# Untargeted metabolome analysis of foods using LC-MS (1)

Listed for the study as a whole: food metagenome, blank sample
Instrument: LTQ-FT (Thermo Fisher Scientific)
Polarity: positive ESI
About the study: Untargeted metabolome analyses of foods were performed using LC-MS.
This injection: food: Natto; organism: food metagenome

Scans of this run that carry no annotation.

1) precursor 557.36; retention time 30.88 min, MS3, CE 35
195.026  3%, 209.100  1%, 212.186  3%, 213.063  1%, 226.147  14%, 240.199  9%, 241.066  10%, 258.212  5%, 260.252  2%, 305.248  11%, 323.233  18%, 327.310  8%, 328.154  15%, 338.211  1%, 341.346  2%, 345.193  46%, 346.227  3%, 355.236  16%, 363.165  6%, 373.247  3%, 389.388  1%, 424.369  15%, 425.349  1%, 435.429  1%, 442.160  6%, 443.343  5%, 452.330  100%, 460.273  100%, 470.382  29%, 488.355  2%, 495.443  4%, 521.431  3%, 539.371  66%, 540.303  1%

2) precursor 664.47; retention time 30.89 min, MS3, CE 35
320.273  2%, 323.224  46%, 371.209  3%, 394.425  5%, 406.265  4%, 413.155  5%, 419.183  6%, 433.249  7%, 452.318  52%, 468.470  22%, 515.982  4%, 519.702  2%, 533.040  4%, 549.671  8%, 551.430  8%, 564.397  9%, 565.404  41%, 567.575  3%, 620.119  9%, 629.606  10%, 636.546  100%, 641.913  3%, 646.493  5%, 647.239  9%

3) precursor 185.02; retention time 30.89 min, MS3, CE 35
72.011  17%, 85.975  100%, 100.021  19%, 156.875  22%

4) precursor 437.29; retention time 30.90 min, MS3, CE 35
138.047  3%, 156.327  3%, 161.744  2%, 225.156  70%, 243.089  100%, 314.318  5%, 322.088  1%, 332.319  49%, 340.333  12%, 350.412  5%, 419.329  97%

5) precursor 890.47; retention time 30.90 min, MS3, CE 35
296.976  7%, 332.060  6%, 389.564  5%, 401.613  2%, 407.259  4%, 419.337  87%, 435.454  2%, 437.272  81%, 440.535  7%, 444.403  8%, 455.229  3%, 472.346  11%, 491.060  3%, 518.410  13%, 536.262  5%, 629.422  5%, 654.650  2%, 658.365  2%, 691.518  6%, 692.481  4%, 696.054  5%, 747.752  3%, 755.360  8%, 757.546  10%, 767.013  3%, 775.369  2%, 785.457  10%, 803.460  7%, 826.384  2%, 828.293  21%, 846.163  8%, 854.587  8%, 855.362  4%, 862.725  5%, 872.479  100%, 873.796  10%

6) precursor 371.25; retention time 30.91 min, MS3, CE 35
120.171  1%, 156.789  2%, 158.980  8%, 201.062  2%, 210.810  1%, 212.158  40%, 214.762  2%, 240.151  100%, 253.072  2%, 258.162  20%, 262.844  2%, 279.798  1%, 294.992  5%, 314.486  3%, 325.221  1%, 353.148  31%, 353.989  3%

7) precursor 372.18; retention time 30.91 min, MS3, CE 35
132.053  75%, 201.188  10%, 212.271  8%, 215.160  6%, 240.148  93%, 241.155  53%, 286.344  10%, 325.854  26%, 336.294  8%, 354.013  100%

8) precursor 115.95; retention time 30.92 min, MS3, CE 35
69.964  100%

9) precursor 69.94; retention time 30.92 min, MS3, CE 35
68.242  100%

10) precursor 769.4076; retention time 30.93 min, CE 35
557.340  100%, 664.467  2%, 751.575  1%

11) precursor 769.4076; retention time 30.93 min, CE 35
557.374  100%, 558.318  39%, 664.436  2%, 665.359  1%, 752.483  1%

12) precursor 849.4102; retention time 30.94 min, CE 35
297.333  4%, 344.159  2%, 391.168  3%, 394.220  3%, 410.249  3%, 411.290  6%, 424.356  2%, 441.280  13%, 442.356  3%, 451.369  2%, 459.368  92%, 503.295  3%, 553.126  4%, 555.418  3%, 571.040  2%, 573.294  39%, 574.416  4%, 575.230  2%, 588.221  2%, 599.444  7%, 616.376  18%, 643.906  2%, 653.055  4%, 669.827  2%, 670.447  55%, 682.348  4%, 687.407  100%, 700.443  3%, 713.437  3%, 727.464  27%, 744.515  43%, 747.367  4%, 795.571  2%, 814.592  4%, 831.414  71%, 832.446  16%

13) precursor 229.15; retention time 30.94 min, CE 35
69.950  7%, 86.014  4%, 115.995  100%, 183.130  6%, 211.058  3%

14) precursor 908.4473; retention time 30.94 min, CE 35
304.352  2%, 322.211  1%, 332.254  5%, 337.240  1%, 340.252  3%, 355.212  2%, 373.079  2%, 419.320  9%, 437.249  100%, 454.210  1%, 472.271  4%, 518.437  2%, 531.350  1%, 536.364  6%, 631.518  1%, 704.238  1%, 718.668  1%, 744.516  1%, 765.388  6%, 775.619  1%, 785.371  3%, 803.476  21%, 821.563  1%, 846.616  1%, 862.595  1%, 864.518  2%, 872.475  5%, 873.403  2%, 890.352  50%, 891.601  7%

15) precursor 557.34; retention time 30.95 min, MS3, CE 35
195.079  4%, 212.010  2%, 226.076  14%, 230.019  2%, 240.199  8%, 241.031  6%, 258.139  6%, 260.262  1%, 292.118  1%, 295.298  1%, 305.164  12%, 310.241  2%, 323.214  16%, 327.180  4%, 328.220  20%, 341.277  2%, 345.223  41%, 346.082  2%, 355.240  15%, 363.192  5%, 373.360  2%, 424.278  17%, 442.279  9%, 443.305  8%, 452.281  100%, 460.240  87%, 470.284  32%, 488.429  1%, 495.361  1%, 511.428  1%, 521.418  2%, 539.351  60%, 540.409  4%

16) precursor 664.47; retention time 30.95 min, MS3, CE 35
212.124  4%, 323.030  3%, 354.218  5%, 355.152  54%, 406.164  7%, 421.179  6%, 422.299  3%, 438.321  14%, 452.341  60%, 521.494  8%, 533.272  39%, 535.607  4%, 537.499  6%, 547.654  5%, 549.729  9%, 550.465  5%, 565.403  98%, 618.537  5%, 636.455  100%, 646.423  55%

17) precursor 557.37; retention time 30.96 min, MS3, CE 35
211.990  7%, 226.085  12%, 227.018  3%, 240.035  8%, 241.128  7%, 258.111  4%, 305.278  11%, 310.145  2%, 323.299  21%, 324.357  5%, 327.112  4%, 328.188  16%, 329.246  4%, 341.359  2%, 345.292  43%, 346.291  9%, 355.274  20%, 356.278  5%, 363.057  5%, 373.306  2%, 424.331  14%, 425.359  8%, 442.183  11%, 443.223  7%, 452.285  97%, 453.369  23%, 460.257  100%, 461.293  32%, 470.344  23%, 471.435  9%, 488.443  2%, 495.182  2%, 522.265  2%, 527.298  2%, 539.324  55%, 540.312  30%

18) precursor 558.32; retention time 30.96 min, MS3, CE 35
212.065  4%, 212.991  4%, 226.164  17%, 227.195  7%, 240.123  8%, 241.134  9%, 258.048  7%, 259.192  3%, 305.248  11%, 306.348  9%, 323.319  16%, 324.338  17%, 327.306  8%, 328.209  24%, 329.208  13%, 337.959  4%, 345.249  43%, 346.241  25%, 355.175  15%, 356.288  19%, 407.261  3%, 424.265  10%, 425.376  12%, 442.337  4%, 443.346  8%, 444.316  8%, 452.262  47%, 453.257  100%, 460.266  58%, 461.357  97%, 470.280  20%, 471.272  37%, 489.256  5%, 539.343  16%, 540.348  55%, 541.419  4%

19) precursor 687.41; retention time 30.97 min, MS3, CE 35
297.205  7%, 332.156  2%, 340.378  1%, 382.247  4%, 394.188  4%, 410.383  7%, 462.522  1%, 507.114  1%, 524.451  2%, 528.850  2%, 556.492  5%, 557.422  3%, 573.401  8%, 585.133  2%, 599.209  1%, 642.413  4%, 653.015  6%, 653.697  2%, 659.427  2%, 670.353  100%

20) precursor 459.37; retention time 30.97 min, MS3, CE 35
165.074  1%, 198.075  3%, 226.170  69%, 252.321  1%, 279.123  1%, 297.158  55%, 323.099  1%, 354.268  27%, 362.288  6%, 370.125  1%, 372.386  8%, 380.172  1%, 397.326  2%, 406.133  4%, 423.838  5%, 441.236  100%, 442.243  43%

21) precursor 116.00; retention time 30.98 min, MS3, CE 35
69.988  100%

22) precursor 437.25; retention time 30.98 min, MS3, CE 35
136.989  2%, 137.935  9%, 155.941  1%, 207.126  2%, 225.090  92%, 243.159  100%, 322.227  1%, 332.224  38%, 340.332  14%, 350.195  10%, 419.310  79%

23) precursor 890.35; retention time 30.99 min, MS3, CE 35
322.242  5%, 419.323  54%, 437.410  100%, 446.944  5%, 448.330  6%, 468.401  5%, 482.501  8%, 483.604  5%, 536.381  15%, 545.979  4%, 551.384  7%, 565.415  6%, 569.320  3%, 620.074  3%, 625.282  6%, 628.257  4%, 638.728  3%, 645.370  4%, 647.010  5%, 649.793  4%, 661.319  4%, 691.543  8%, 710.632  4%, 744.526  6%, 757.534  8%, 775.520  7%, 785.851  3%, 790.534  6%, 797.226  4%, 803.425  10%, 815.387  5%, 846.712  14%, 862.664  10%, 871.833  7%, 872.568  57%, 873.740  5%

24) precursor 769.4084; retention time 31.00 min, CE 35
557.366  100%, 664.423  2%, 751.523  1%

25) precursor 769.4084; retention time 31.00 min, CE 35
557.384  100%, 558.350  66%, 664.346  1%, 665.511  2%

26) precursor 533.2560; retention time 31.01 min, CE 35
200.012  1%, 203.040  2%, 243.212  1%, 256.059  2%, 270.178  1%, 274.025  2%, 298.078  1%, 315.080  14%, 316.139  12%, 334.160  16%, 339.154  1%, 356.159  4%, 366.251  2%, 367.122  6%, 374.176  4%, 384.154  36%, 387.294  4%, 402.181  63%, 405.287  11%, 410.359  1%, 420.158  1%, 426.013  1%, 427.261  1%, 462.261  2%, 469.247  2%, 478.654  1%, 479.317  6%, 487.273  1%, 497.228  13%, 514.434  6%, 515.305  100%, 520.911  1%, 523.811  3%

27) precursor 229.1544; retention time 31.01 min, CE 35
86.009  4%, 116.007  100%, 183.143  9%, 211.006  4%

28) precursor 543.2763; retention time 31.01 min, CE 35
227.026  1%, 245.137  100%, 281.226  2%, 282.216  1%, 299.283  17%, 316.301  2%, 317.177  1%, 341.312  4%, 358.356  3%, 373.306  1%, 396.472  2%, 426.213  2%, 428.148  4%, 429.206  1%, 430.462  2%, 437.148  1%, 454.201  1%, 472.162  2%, 489.720  1%, 499.364  1%, 500.020  1%, 506.447  1%, 507.513  1%, 524.781  4%, 525.489  11%, 526.354  1%, 527.925  1%, 530.997  2%, 531.795  2%, 533.232  1%, 534.078  8%

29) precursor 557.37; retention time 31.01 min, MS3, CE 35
195.088  2%, 212.090  4%, 223.078  2%, 226.071  11%, 230.179  1%, 240.088  7%, 241.036  5%, 258.172  6%, 305.293  12%, 310.235  1%, 323.228  18%, 327.224  5%, 328.250  20%, 341.254  2%, 345.227  45%, 346.154  3%, 355.235  19%, 363.255  4%, 373.288  2%, 424.288  12%, 425.392  2%, 435.349  1%, 442.260  6%, 443.197  5%, 452.244  100%, 460.257  91%, 470.334  35%, 488.315  3%, 495.340  3%, 510.791  1%, 521.147  1%, 539.343  64%, 540.393  2%

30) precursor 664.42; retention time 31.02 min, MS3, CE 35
225.930  11%, 305.227  5%, 325.729  10%, 424.470  15%, 452.443  100%, 533.267  20%, 535.395  8%, 565.401  17%, 602.272  11%, 618.390  7%, 620.517  19%, 636.504  69%, 646.427  41%, 647.438  9%
